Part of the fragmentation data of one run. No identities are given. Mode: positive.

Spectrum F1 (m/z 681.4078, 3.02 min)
657.3759	8
613.3429	8
283.1826	24
243.1250	8
221.1413	45
207.0678	10
178.1223	9
177.1156	82
175.1013	8
144.0783	10
135.1062	9
133.0888	100
131.0737	9
89.0617	31

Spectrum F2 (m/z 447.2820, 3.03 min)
432.3456	2
431.3421	27
430.3371	100
412.3184	2
324.1476	1
274.2259	1
273.2273	5
255.2182	4
177.1160	1
161.1368	5
140.1108	3
133.0886	3
128.0736	16
89.0614	2

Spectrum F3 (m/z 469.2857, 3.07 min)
438.2403	10
437.2374	23
393.2154	24
349.1878	31
331.1734	11
305.1602	9
287.1473	15
221.1442	25
199.0974	12
177.1153	33
133.0900	100
124.0849	12
102.0694	12
89.0604	30

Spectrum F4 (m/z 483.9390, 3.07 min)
482.2581	54
481.2605	36
453.2003	35
321.1251	44
277.0995	94
251.0862	98
233.0740	60
221.1443	40
207.0564	96
204.0749	33
196.0899	33
182.0588	35
177.1146	100
133.0884	72

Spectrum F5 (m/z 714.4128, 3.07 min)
714.4084	100
712.4066	2
711.8917	3
711.3883	2
463.2577	2
331.1835	2
283.1776	2
232.1335	2
221.1429	4
188.1094	3
177.1146	10
144.0795	4
133.0876	13
89.0619	4

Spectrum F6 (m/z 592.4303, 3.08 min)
592.4271	100
575.4160	5
574.4138	11
435.2772	1
273.2243	1
256.2177	1
255.2148	8
173.1346	1
161.1353	3
147.1193	2
140.1459	2
138.1303	1
128.1102	1
121.1050	1

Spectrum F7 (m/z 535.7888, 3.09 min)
535.7861	100
479.1455	18
430.3688	14
350.9789	9
348.9815	37
319.9931	12
303.9963	12
302.9935	58
301.9875	9
293.9625	10
255.2141	14
188.0782	20
161.1364	20
140.1466	10

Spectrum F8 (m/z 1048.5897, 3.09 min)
1048.5802	100
882.0483	2
765.2432	2
622.0380	2
430.3696	6
273.2191	2
255.2109	3
194.1185	2
163.0818	2
163.0612	2
128.1104	2

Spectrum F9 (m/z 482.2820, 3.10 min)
437.2387	23
393.2112	28
349.1787	22
305.1575	10
283.1824	14
277.0963	11
261.1341	13
243.1226	14
222.1526	10
189.0485	17
188.1101	10
177.1163	61
133.0887	100
89.0605	31

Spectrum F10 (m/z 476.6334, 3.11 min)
273.2163	5
239.1521	13
221.1408	7
195.1269	4
187.1507	4
177.1149	29
133.0888	100
132.0745	5
118.1009	4
115.0806	6
102.0689	21
89.0624	65
87.0452	9
80.0580	5

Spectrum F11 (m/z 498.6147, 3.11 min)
496.9373	51
496.6059	28
321.1263	22
277.1029	47
251.0833	55
233.0722	31
221.1409	30
207.0609	44
188.1088	19
177.1145	88
174.0718	20
144.0796	31
138.0376	21
133.0886	100

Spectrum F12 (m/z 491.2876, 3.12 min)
481.2658	26
305.1631	17
283.1743	16
277.1026	28
251.0878	21
233.0750	16
221.1417	39
207.0622	28
199.0956	17
188.1067	18
177.1159	100
174.0768	32
133.0887	75
89.0598	29

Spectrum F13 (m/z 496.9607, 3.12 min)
481.2600	25
331.1748	23
321.1327	42
277.0992	64
262.1285	25
251.0843	87
233.0758	31
221.1409	25
218.1018	27
207.0577	29
196.0943	32
177.1165	100
166.0889	24
133.0884	96

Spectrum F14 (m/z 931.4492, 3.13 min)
931.4468	100
640.3440	28
639.3461	64
622.3391	10
621.3326	32
457.2784	13
439.2728	17
293.1882	44
293.1038	14
291.1733	25
223.1191	12
222.1169	48
219.1534	23
147.0460	15

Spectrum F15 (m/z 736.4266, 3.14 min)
736.4319	14
283.1793	10
221.1425	18
177.1172	63
175.1003	8
168.1083	7
133.0884	100
131.0715	13
124.0853	21
117.0932	17
113.0600	9
89.0608	20
87.0433	8
80.0582	8

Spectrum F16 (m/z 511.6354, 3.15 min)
321.1275	16
277.0980	28
251.0851	37
233.0712	22
221.1413	24
207.0576	29
199.0989	19
196.0878	25
188.1070	15
177.1146	79
174.0741	17
144.0789	24
133.0892	100
89.0620	26

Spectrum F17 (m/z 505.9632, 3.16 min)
481.2683	14
437.2381	16
419.2312	15
391.1940	13
331.1726	14
283.1805	15
277.1025	15
221.1420	39
188.1049	14
177.1168	91
166.0899	14
144.0788	20
133.0892	100
89.0624	44

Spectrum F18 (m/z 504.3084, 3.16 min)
481.2711	12
435.2184	10
393.2095	12
391.1997	11
283.1766	20
277.0948	11
251.0813	18
233.0740	10
221.1413	18
199.0973	10
177.1143	92
174.0761	11
133.0883	100
89.0620	35

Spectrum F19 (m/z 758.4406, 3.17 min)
758.4353	100
756.4424	6
755.9247	7
622.0349	6
387.2290	5
283.1786	10
243.1345	5
221.1442	20
178.1187	8
177.1155	28
175.1005	8
144.0750	10
133.0860	30
89.0633	14

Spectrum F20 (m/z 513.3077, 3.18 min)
481.2682	41
479.2619	12
437.2371	29
416.3525	12
393.2136	25
349.1921	16
283.1746	15
221.1432	32
207.0594	15
177.1148	79
146.0970	14
144.0827	15
133.0885	100
89.0604	29

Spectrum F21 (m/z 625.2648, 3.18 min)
623.0371	33
622.0344	100
558.0228	5
541.0142	4
540.0096	16
477.9937	6
475.9977	4
460.1800	3
455.9923	3
415.9784	2
413.9828	3
393.9736	3
323.0951	3
201.0583	4

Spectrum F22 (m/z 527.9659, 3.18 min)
527.9627	100
526.2903	29
525.9550	35
277.0993	10
251.0832	7
221.1422	7
210.1186	4
188.1064	6
177.1148	19
166.0929	8
147.0429	4
144.0802	9
133.0894	27
89.0608	5

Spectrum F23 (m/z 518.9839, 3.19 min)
481.2651	18
479.2477	13
437.2436	12
393.2220	14
349.1810	12
283.1798	13
243.1218	13
233.0732	13
221.1445	31
177.1150	92
174.0737	16
144.0798	13
133.0882	100
89.0610	24

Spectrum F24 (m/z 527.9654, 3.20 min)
527.9622	100
526.2945	36
525.9565	40
283.1750	11
277.0981	14
251.0848	17
233.0728	16
221.1416	19
207.0578	14
188.1071	10
177.1156	40
166.0914	15
144.0795	19
133.0877	57

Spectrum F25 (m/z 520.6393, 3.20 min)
481.2644	9
463.2569	11
437.2448	9
419.2336	14
283.1796	11
251.0833	9
221.1436	15
199.0943	12
196.0892	10
188.1037	9
177.1153	72
174.0777	13
133.0880	100
89.0608	28

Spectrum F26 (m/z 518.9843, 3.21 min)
287.1514	9
283.1737	18
265.1718	15
222.1443	11
221.1407	20
199.0959	11
195.1264	11
177.1148	74
177.0579	8
174.0747	13
133.0886	100
102.0696	24
89.0621	59
87.0464	22

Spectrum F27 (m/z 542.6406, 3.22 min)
542.6365	100
540.9653	24
540.6337	24
277.0982	6
251.0865	4
221.1401	7
218.1022	4
210.1198	5
207.0562	5
188.1064	8
177.1144	14
166.0932	9
144.0809	11
133.0884	17

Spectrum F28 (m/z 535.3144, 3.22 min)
525.2903	12
437.2370	11
419.2299	11
331.1784	11
283.1785	18
221.1404	35
218.1051	12
188.1065	19
177.1148	88
174.0768	13
166.0909	17
144.0815	20
133.0884	100
89.0609	30

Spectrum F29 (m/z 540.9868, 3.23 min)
525.2900	13
331.1757	14
277.0979	25
251.0828	20
221.1407	15
210.1181	16
207.0580	23
188.1073	24
177.1154	71
174.0746	17
166.0919	35
144.0785	36
133.0890	100
89.0617	32

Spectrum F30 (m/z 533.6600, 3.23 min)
525.2897	12
481.2642	9
437.2394	13
393.2120	10
331.1717	9
239.1512	13
221.1437	24
177.1145	74
174.0752	15
166.0945	9
144.0809	20
133.0875	100
133.0624	11
89.0613	32

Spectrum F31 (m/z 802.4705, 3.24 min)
802.4597	100
799.9559	8
622.0316	9
283.1816	16
265.1597	12
221.1419	12
188.1089	9
177.1137	23
175.1002	10
168.1060	8
165.0968	9
134.0944	9
133.0886	54
113.0639	7

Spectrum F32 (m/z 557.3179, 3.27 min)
557.3104	100
555.6384	30
555.3044	26
283.1770	5
277.1019	4
251.0853	5
233.0706	4
221.1422	5
188.1073	8
177.1157	18
166.0932	7
144.0795	9
133.0880	22
89.0612	5

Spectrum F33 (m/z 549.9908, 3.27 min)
525.2921	11
481.2593	11
437.2390	12
331.1768	11
283.1756	16
221.1412	28
199.0974	14
188.1073	12
178.1200	11
177.1152	75
166.0930	19
144.0800	19
133.0883	100
89.0611	35

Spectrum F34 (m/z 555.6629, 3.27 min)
525.2858	22
287.1463	18
251.0860	35
221.1410	38
210.1224	20
196.0869	18
188.1062	46
182.0600	19
177.1140	82
174.0711	20
166.0898	30
144.0796	43
133.0885	100
89.0623	32

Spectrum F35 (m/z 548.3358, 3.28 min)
481.2668	8
419.2282	10
393.2135	10
375.1991	8
309.1945	11
283.1718	14
251.0815	9
243.1264	8
221.1426	27
177.1162	100
166.0947	8
133.0877	100
131.0716	8
89.0625	32

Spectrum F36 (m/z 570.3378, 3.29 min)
525.2933	14
283.1789	22
277.0959	16
251.0831	23
232.1316	28
221.1406	47
210.1196	23
188.1049	51
182.0620	14
177.1141	75
166.0942	59
144.0791	60
133.0878	100
89.0605	19

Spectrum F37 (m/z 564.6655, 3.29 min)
437.2361	10
349.1861	11
283.1784	15
221.1413	30
188.1068	19
178.1196	10
177.1151	79
174.0785	11
166.0910	11
144.0795	26
134.0919	12
133.0884	100
102.0702	11
89.0618	19

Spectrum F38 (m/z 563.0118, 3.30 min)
525.2963	10
375.2030	12
331.1761	9
283.1761	14
243.1227	9
221.1421	25
199.0968	9
188.1038	15
178.1191	10
177.1142	65
166.0940	15
144.0780	27
133.0886	100
89.0622	22

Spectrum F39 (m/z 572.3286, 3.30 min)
572.3245	100
570.6520	16
570.3171	20
569.9807	16
251.0798	6
232.1305	6
221.1428	8
210.1202	5
188.1054	11
177.1146	25
166.0929	14
144.0804	14
133.0887	21
89.0611	6

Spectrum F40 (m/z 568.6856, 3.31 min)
481.2592	12
331.1734	15
283.1743	11
277.0949	18
251.0815	17
221.1401	24
196.0888	10
188.1027	12
177.1153	63
166.0946	14
160.0461	11
144.0795	23
133.0875	100
89.0612	37

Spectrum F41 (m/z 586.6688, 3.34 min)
586.6624	100
584.9937	21
584.6546	20
569.3159	4
558.0167	5
251.0811	4
221.1401	5
210.1219	4
188.1062	11
177.1140	21
166.0925	13
144.0794	10
133.0874	25
89.0619	7

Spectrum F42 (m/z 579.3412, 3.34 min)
525.2895	10
331.1755	11
283.1770	20
277.0961	9
221.1410	26
210.1181	11
199.1003	11
188.1032	10
177.1140	100
166.0938	13
144.0787	27
133.0882	75
114.0938	10
89.0598	20

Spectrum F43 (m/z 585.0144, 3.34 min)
558.0189	39
481.2639	14
419.2261	17
283.1769	18
254.1409	15
243.1238	18
221.1394	37
210.1187	25
188.1044	34
177.1139	95
166.0922	27
144.0814	24
133.0886	100
89.0605	16

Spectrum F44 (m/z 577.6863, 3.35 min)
569.2985	8
525.2910	8
481.2603	9
393.2108	9
283.1785	11
265.1683	8
255.2174	14
232.1333	8
221.1392	26
177.1155	65
175.0972	10
144.0765	7
133.0872	100
89.0615	32

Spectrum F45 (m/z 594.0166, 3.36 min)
569.3145	18
463.2557	13
437.2309	11
283.1773	26
221.1402	29
210.1214	17
199.0942	18
188.1057	28
177.1140	85
174.0766	12
166.0934	30
144.0793	33
133.0876	100
89.0615	36

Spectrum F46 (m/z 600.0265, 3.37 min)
283.1768	11
265.1712	11
251.0839	12
232.1308	20
221.1418	25
210.1193	21
199.0953	11
188.1050	36
177.1135	89
175.0968	15
166.0906	50
144.0798	52
133.0878	100
89.0616	32

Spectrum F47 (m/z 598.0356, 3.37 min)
569.3152	17
283.1756	22
251.0794	13
221.1429	37
210.1198	29
188.1067	32
177.1146	92
166.0926	37
144.0788	28
138.0335	16
134.0917	15
133.0875	100
131.0724	19
89.0614	21

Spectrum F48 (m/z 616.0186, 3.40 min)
616.0118	100
614.3444	26
614.0060	16
613.3421	10
507.2788	9
419.2231	10
221.1403	15
210.1188	10
188.1059	15
177.1133	45
166.0943	25
144.0810	37
133.0878	70
89.0615	13

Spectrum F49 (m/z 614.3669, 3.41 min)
569.3185	13
283.1824	25
277.0866	17
251.0809	19
221.1418	27
188.1054	39
177.1132	68
175.0995	12
166.0918	33
146.0953	11
144.0794	48
133.0878	100
89.0611	13
87.0446	11

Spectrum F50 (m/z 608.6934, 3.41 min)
437.2404	8
295.0986	11
283.1768	16
265.1699	9
239.1540	9
221.1419	30
177.1141	75
175.0967	10
144.0775	25
134.0904	10
133.0882	100
117.0961	14
89.0602	34
87.0474	10

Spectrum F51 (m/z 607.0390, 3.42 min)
525.2920	12
437.2426	9
283.1792	27
265.1673	10
239.1512	12
221.1393	19
219.1337	10
188.1055	15
177.1128	62
144.0802	12
133.0878	100
117.0941	18
113.0639	11
89.0595	34

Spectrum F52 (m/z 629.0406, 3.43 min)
613.3484	21
283.1749	31
251.0835	16
232.1338	16
221.1401	36
210.1190	43
199.0933	16
188.1054	67
177.1142	91
166.0935	28
144.0805	50
133.0881	100
117.0924	14
89.0594	32

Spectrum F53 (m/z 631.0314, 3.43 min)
631.0237	100
629.0179	24
309.2005	14
254.1448	22
221.1432	17
210.1183	23
188.1044	28
177.1137	88
177.0582	21
166.0908	30
144.0786	37
138.0360	14
133.0864	81
89.0601	23

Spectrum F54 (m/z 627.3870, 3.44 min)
625.0408	24
624.0352	100
623.0302	8
542.0128	15
437.2354	8
309.1840	13
283.1736	16
221.1437	19
177.1142	45
177.0573	11
166.0942	10
144.0805	16
133.0879	45
89.0604	14

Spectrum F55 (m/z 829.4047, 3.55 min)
724.3721	5
723.3474	4
474.1985	4
356.1968	14
338.1916	7
312.2104	5
310.1997	8
309.1148	6
293.1255	9
251.1567	15
250.1568	100
222.1578	4
146.0609	5
137.0691	4

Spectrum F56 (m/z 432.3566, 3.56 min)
416.3492	20
415.3419	27
414.3375	100
398.3387	7
273.2234	10
271.2083	5
239.1815	3
189.0438	3
163.1149	3
161.1349	14
149.0993	4
144.0492	6
142.1260	4
112.0770	10

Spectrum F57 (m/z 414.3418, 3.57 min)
414.3357	100
273.2150	4
266.0022	4
256.2215	5
233.0471	4
209.0814	5
174.1403	6
164.0540	4
161.1343	5
160.0123	4
107.0857	4

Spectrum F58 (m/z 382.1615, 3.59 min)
339.2139	1
252.1087	2
251.1139	6
250.1142	44
224.0619	2
196.0472	3
195.0562	4
194.0517	24
184.0486	3
183.0502	6
182.0516	100
166.0286	1
165.0280	1
133.9696	1

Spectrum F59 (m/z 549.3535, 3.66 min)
493.9999	5
427.2711	13
426.2752	74
425.2618	32
424.2604	83
416.3455	4
302.1941	21
301.1918	100
301.1397	5
300.1838	93
299.1727	31
203.0781	4
166.0904	4
133.0882	4

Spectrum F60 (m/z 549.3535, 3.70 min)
426.2698	4
425.2660	15
424.2591	9
302.1897	2
301.1872	20
300.1837	100
299.1763	47
285.1631	2
257.1653	1
227.1562	1

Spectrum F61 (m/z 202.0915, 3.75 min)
156.0648	11
155.0622	77
146.0693	9
145.0656	100
144.0576	4
131.0502	3
127.0558	18
118.0732	6
117.0708	47
116.0622	3
115.0561	27
104.0589	2
103.0555	24
91.0565	4

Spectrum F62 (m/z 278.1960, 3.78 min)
233.1337	58
218.1103	69
205.1025	54
204.0943	33
203.0868	35
192.0917	31
191.0867	100
179.0866	41
178.0792	33
155.0869	31
129.0715	19
117.0713	43
105.0716	37
91.0556	24

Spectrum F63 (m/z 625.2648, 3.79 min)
623.0317	34
622.0293	100
558.0161	6
541.0107	5
540.0067	16
477.9893	6
475.9955	4
455.9883	3
415.9731	3
413.9776	2
393.9710	4
351.0867	2
331.9556	2
325.1080	4

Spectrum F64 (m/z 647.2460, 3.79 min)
644.0126	100
484.1729	92
432.1830	73
363.1082	67
337.1164	54
319.0940	62
285.1278	61
257.0802	59
235.1066	54
231.1819	54
177.0505	59
162.0550	80
161.1190	65
155.0686	56

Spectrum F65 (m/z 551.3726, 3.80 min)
428.2737	4
427.2801	22
426.2752	100
426.2010	5
302.1953	15
301.1931	63
300.1833	17
299.1747	7
272.1600	4
259.1809	4
223.0393	3
180.1021	4
166.0915	4
123.0414	3

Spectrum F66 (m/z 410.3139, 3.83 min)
393.3036	19
392.2979	100
377.2766	16
339.2296	28
271.2306	14
269.1920	27
267.1757	36
247.0868	23
175.1119	14
173.0946	29
171.0839	44
124.1190	14
119.0499	14
98.0637	14

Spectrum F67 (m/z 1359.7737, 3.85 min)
481.2956	23
456.3208	15
455.3150	57
453.2996	34
438.3105	30
437.3051	100
435.2878	25
419.2951	21
409.3107	16
391.3004	26
235.1350	35
203.1806	24
201.1652	24
187.1502	25

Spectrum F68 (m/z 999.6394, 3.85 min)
481.2935	27
455.3159	37
453.3005	30
438.3078	27
437.3048	100
435.2897	32
419.2971	25
391.2996	37
247.1745	22
235.1342	61
203.1781	27
201.1674	40
189.1667	22
187.1497	59

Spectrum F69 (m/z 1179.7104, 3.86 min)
481.2995	46
471.3108	28
456.3217	37
455.3161	100
453.3019	48
438.3049	37
437.3057	93
435.2940	53
420.2989	23
419.2943	36
409.3136	44
391.3035	37
201.1651	36
187.1481	33

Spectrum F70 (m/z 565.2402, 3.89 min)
563.3268	4
403.1751	4
402.1735	13
265.0910	4
256.1307	4
239.1085	20
181.0844	3
165.0510	2
164.0751	7
148.0523	3
147.0456	100
145.0611	5
121.0656	9
119.0490	10

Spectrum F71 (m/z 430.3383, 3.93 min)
414.3286	6
413.3241	32
412.3213	100
412.2574	2
394.3086	2
273.2196	6
272.2137	4
271.2105	7
255.2125	4
162.1356	2
161.1342	14
161.0990	3
135.1139	3
112.0771	13

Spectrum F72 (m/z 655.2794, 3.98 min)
653.3100	14
623.0305	4
622.0327	4
463.1952	4
389.1547	3
337.1568	3
325.1310	4
178.0582	19
177.0565	100
176.9443	3
147.0389	3
145.0334	9
137.0602	5
135.1212	3

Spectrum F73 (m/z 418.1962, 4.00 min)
416.3528	11
290.1344	11
289.1310	94
288.1186	7
273.2050	4
245.1000	21
244.0949	100
243.0837	6
187.0752	7
173.1313	5
161.1338	6
130.0657	45
121.0596	7
100.0490	4

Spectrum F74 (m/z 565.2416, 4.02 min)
402.1685	14
292.0689	9
291.0670	54
266.0888	17
265.0870	100
263.0716	21
248.0813	9
247.0773	31
237.0936	15
223.0773	5
219.0832	8
171.0446	7
147.0472	4
121.0663	15

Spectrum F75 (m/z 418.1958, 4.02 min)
383.2973	9
365.2837	10
289.1294	57
251.1817	10
245.1020	8
244.0961	100
243.0889	7
183.1170	7
161.1317	11
159.1189	8
133.0985	8
130.0670	32
119.0895	10
95.0880	9

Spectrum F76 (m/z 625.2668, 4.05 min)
623.0316	33
622.0284	100
558.0161	6
541.0087	4
540.0062	16
477.9879	7
475.9934	4
455.9866	3
415.9760	3
413.9761	3
393.9714	4
351.0859	3
331.9554	3
325.1062	6

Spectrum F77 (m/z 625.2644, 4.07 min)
623.0333	33
622.0298	100
558.0166	6
540.0065	16
477.9909	7
462.1901	5
393.9717	5
352.0898	5
351.0876	26
326.1114	8
325.1079	41
307.0977	15
293.0829	9
201.0556	5

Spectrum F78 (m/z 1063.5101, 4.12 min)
608.3534	6
607.3466	9
447.3054	6
446.2970	26
445.2949	100
428.2881	4
427.2901	11
409.2692	5
331.2285	9
325.1131	8
295.1057	14
163.0628	16
145.0492	9
133.0498	5

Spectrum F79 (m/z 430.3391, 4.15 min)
430.3326	100
413.3226	11
412.3216	27
288.2057	9
287.2004	33
287.1619	3
273.2333	3
187.1487	3
181.1224	3
126.1276	7
121.1026	7
114.0933	6
107.0861	4
93.0702	3

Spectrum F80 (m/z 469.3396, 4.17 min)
405.3185	42
219.1777	30
213.1656	60
203.1446	45
201.1664	100
199.1490	70
187.1494	96
185.1346	48
175.1495	39
173.1315	32
159.1184	57
145.1027	61
131.0890	38
121.1039	31

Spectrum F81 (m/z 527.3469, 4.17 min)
525.2565	67
473.3105	100
455.3022	81
437.2879	48
371.1602	33
280.1530	31
247.1354	32
211.1400	42
121.1051	40

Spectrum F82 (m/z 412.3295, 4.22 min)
397.3298	36
396.3274	83
394.3105	100
331.2161	21
271.2087	76
270.1953	32
269.1880	60
253.1948	57
173.1360	26
159.1198	27
157.1037	25
147.1174	28
126.1286	36
109.1048	39

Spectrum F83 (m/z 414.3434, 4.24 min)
397.3299	30
396.3259	100
272.2099	11
271.2071	68
254.2005	20
253.1966	97
175.1124	19
171.1187	10
159.1185	25
157.1028	39
147.1189	21
133.1029	15
126.1288	14
121.1020	14

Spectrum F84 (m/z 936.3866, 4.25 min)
800.2999	43
799.2888	100
772.2936	17
771.2937	73
675.2277	21
635.2139	14
634.2071	49
608.2351	15
538.1480	25
497.1222	14
471.1465	25
375.0854	12
323.0891	13
121.0645	13

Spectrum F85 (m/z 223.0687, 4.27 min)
214.9840	21
213.0133	14
210.0188	12
209.0137	83
208.0319	17
207.0343	100
196.9872	13
195.0698	11
192.0192	16
191.0017	53
189.0476	13
171.0157	20
169.0361	34
151.0237	15

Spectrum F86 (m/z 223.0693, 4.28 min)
214.9917	24
210.0155	27
209.0131	100
208.0363	35
207.0337	78
196.9761	10
192.9995	16
192.0004	17
191.0029	67
171.0168	11
170.0393	15
169.0342	25
164.9909	9
155.0267	14

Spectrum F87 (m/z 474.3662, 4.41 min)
456.3510	11
415.3383	37
414.3372	100
396.3261	13
385.3123	23
357.2777	8
274.2252	20
273.2225	95
255.2108	34
163.1125	12
162.1367	7
161.1360	25
149.0954	16
131.0881	6

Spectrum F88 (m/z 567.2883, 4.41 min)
405.2216	87
290.0480	66
277.1409	69
195.1260	69
180.0940	70
161.1334	100
126.0885	63
116.9222	73
116.0821	76

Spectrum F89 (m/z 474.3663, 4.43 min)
456.3463	11
415.3410	25
414.3361	97
396.3271	18
386.3130	8
385.3096	20
274.2270	24
273.2228	100
255.2127	38
173.1354	7
163.1142	12
161.1341	43
149.0972	24
131.0867	7

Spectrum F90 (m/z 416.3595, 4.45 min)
399.3441	26
398.3422	90
274.2257	18
273.2226	93
256.2158	13
255.2121	72
162.1373	13
161.1339	100
159.1184	11
147.1182	15
145.1026	7
126.1290	12
124.1128	8
114.0923	7

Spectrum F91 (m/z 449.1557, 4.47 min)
394.0894	8
393.0842	62
351.1802	6
338.0261	9
337.0268	100
260.9951	12
239.0444	6
227.0574	7
189.1205	7
175.0165	6
163.0145	12
159.1192	6
151.0145	7
119.0885	9

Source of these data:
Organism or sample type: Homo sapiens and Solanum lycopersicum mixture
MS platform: maXis
Study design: Benchmark dataset of defined mixtures of four extracts (NIST human serum, two human fecal samples, tomato seedling) at different ratios, run in triplicate. Three chromatographic conditions were run on a qTOF to test ordination methods.
Extract: 70/30 methanol/water, SPE Oasis HLB
Serum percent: 0
Material: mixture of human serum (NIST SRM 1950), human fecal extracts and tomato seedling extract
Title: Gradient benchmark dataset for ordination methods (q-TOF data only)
